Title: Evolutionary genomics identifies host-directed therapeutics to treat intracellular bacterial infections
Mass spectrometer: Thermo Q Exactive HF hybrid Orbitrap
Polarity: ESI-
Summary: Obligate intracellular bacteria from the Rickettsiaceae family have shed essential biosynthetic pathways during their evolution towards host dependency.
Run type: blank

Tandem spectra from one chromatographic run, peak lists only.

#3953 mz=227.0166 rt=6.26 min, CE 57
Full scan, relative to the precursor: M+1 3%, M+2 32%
strong (>30%): 92.996 129.994 131.991 142.992
medium (5-30%): 57.969 68.996 72.943 162.998

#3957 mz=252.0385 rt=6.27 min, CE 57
strong (>30%): 61.988
medium (5-30%): 52.898 80.021 97.965 104.909 155.135 157.014 190.984 240.083

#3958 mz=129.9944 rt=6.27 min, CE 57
strong (>30%): 61.988 65.817 73.850 104.906

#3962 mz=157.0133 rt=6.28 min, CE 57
strong (>30%): 61.988
weak (<5%): 50.252 56.391 77.131 82.502 85.441

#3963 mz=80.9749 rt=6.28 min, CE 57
strong (>30%): 62.109 66.614 70.640 74.062

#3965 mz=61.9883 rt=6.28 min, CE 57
strong (>30%): 61.988

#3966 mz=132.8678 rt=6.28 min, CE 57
strong (>30%): 132.868
weak (<5%): 71.909 96.970 104.907

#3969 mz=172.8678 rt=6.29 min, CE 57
strong (>30%): 128.878 154.947
weak (<5%): 63.035 104.995 127.871 152.997

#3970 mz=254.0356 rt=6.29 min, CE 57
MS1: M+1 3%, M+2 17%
strong (>30%): 61.988
medium (5-30%): 50.629 57.308 62.205 85.625 157.014 159.011

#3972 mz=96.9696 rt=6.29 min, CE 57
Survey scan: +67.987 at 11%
strong (>30%): 78.959
medium (5-30%): 96.969
weak (<5%): 57.030 79.958 83.989

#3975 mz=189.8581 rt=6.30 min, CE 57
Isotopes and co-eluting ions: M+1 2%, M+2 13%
strong (>30%): 61.988 143.865 161.876
medium (5-30%): 189.858
weak (<5%): 101.952 102.949 145.942 164.072

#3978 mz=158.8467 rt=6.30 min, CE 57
strong (>30%): 158.847
medium (5-30%): 61.988
weak (<5%): 51.339 131.354
